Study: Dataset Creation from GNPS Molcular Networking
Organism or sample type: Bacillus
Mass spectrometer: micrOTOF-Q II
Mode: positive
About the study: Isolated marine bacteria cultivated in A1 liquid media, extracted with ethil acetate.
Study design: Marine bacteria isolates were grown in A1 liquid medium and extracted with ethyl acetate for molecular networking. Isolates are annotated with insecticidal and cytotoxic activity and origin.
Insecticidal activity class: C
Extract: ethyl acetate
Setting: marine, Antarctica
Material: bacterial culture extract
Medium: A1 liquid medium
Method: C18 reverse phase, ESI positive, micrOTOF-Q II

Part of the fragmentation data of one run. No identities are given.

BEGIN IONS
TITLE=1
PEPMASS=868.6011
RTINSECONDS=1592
261.228 35
299.264 35
305.257 57
315.155 34
336.196 38
374.138 32
378.994 43
387.223 33
396.796 35
421.102 55
511.442 38
517.378 40
520.183 39
600.256 36
605.032 46
637.686 35
655.347 34
786.485 36
852.588 83
852.858 43
853.540 44
868.591 100
END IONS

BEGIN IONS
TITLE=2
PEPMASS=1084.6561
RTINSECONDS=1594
103.049 2
105.067 43
106.069 5
133.085 6
147.073 2
251.135 2
327.187 3
329.191 19
330.190 4
331.188 2
371.202 3
373.214 4
374.230 2
477.281 3
647.405 2
1066.657 3
1067.650 2
1068.622 3
1069.649 10
1070.672 4
1071.659 2
1084.656 100
END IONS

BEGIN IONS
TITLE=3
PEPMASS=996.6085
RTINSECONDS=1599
103.053 3
105.068 76
106.073 10
131.079 6
133.087 7
254.159 3
327.166 2
328.198 2
329.193 19
330.194 12
353.197 3
373.208 2
423.301 2
445.246 2
477.280 3
643.330 3
875.513 3
913.564 3
979.576 7
980.569 6
981.566 4
996.604 100
END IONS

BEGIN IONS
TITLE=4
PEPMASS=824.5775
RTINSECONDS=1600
94.071 2
107.050 2
109.063 2
119.084 5
121.062 3
133.117 2
147.073 5
261.224 4
262.227 4
305.235 7
306.256 2
349.265 5
428.341 2
586.456 2
603.518 3
667.372 3
668.369 5
699.483 2
807.544 10
808.540 17
809.539 11
824.571 100
END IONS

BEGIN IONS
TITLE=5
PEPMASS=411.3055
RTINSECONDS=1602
71.015 5
91.053 8
112.042 7
115.052 10
118.080 6
121.065 56
133.080 10
134.819 5
262.772 6
271.154 100
291.232 6
305.229 7
307.112 7
339.258 6
356.256 8
357.288 8
373.205 7
385.360 6
394.341 6
395.383 9
397.289 13
409.295 8
END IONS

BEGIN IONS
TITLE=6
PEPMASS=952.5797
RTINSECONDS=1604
105.069 100
106.074 72
107.074 9
133.082 22
157.091 9
329.193 35
330.195 42
331.187 14
354.194 10
375.225 15
425.358 10
441.281 10
474.251 9
595.459 15
596.437 11
685.468 11
823.576 10
833.486 9
936.550 51
937.575 23
938.560 10
952.572 27
END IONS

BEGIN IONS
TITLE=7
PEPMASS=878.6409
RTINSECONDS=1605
270.027 9
299.253 100
317.139 11
322.171 12
335.261 12
378.240 12
395.951 10
405.840 14
437.732 9
503.194 9
516.042 10
523.464 89
531.596 14
555.238 9
595.618 9
609.390 9
651.207 10
741.475 12
759.595 10
769.481 12
802.301 16
817.326 11
END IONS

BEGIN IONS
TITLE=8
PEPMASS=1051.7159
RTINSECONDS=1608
328.181 17
349.239 8
355.254 16
360.206 9
367.260 15
369.278 6
370.270 6
395.263 11
423.284 7
441.269 24
442.269 6
463.315 6
468.360 15
480.338 13
498.353 6
526.365 5
577.394 5
685.447 25
686.456 11
813.492 5
1039.693 20
1051.702 100
END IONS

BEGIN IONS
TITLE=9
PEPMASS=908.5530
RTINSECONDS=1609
105.069 100
106.071 43
107.064 15
277.151 14
299.260 13
300.257 25
315.127 19
327.167 18
373.201 20
521.316 14
579.395 27
628.728 21
653.311 14
699.472 16
711.861 15
788.471 14
790.657 27
823.491 17
892.496 20
892.677 15
893.517 63
894.531 39
END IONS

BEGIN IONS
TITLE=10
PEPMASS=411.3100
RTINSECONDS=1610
105.064 20
107.047 19
109.059 31
121.062 28
239.090 15
269.192 12
271.047 16
271.151 100
284.357 15
285.158 16
291.233 17
294.161 17
313.219 15
314.084 12
340.194 11
355.205 12
357.295 17
388.099 12
392.327 13
393.282 26
397.304 17
409.283 38
END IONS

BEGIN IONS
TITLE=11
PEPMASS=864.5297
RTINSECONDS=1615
101.057 5
105.070 100
106.073 12
129.065 6
132.085 6
271.190 6
327.186 6
329.196 8
330.186 5
341.182 10
435.270 7
440.317 5
441.174 5
618.231 6
640.394 7
738.490 5
744.436 36
745.436 8
758.481 6
848.501 50
849.513 31
850.596 9
END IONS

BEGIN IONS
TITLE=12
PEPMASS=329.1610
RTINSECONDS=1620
95.047 34
98.098 75
113.090 49
125.118 7
129.011 81
258.927 38
259.998 48
264.283 29
270.221 38
271.227 53
293.260 49
295.206 34
298.092 38
311.232 22
327.222 100
END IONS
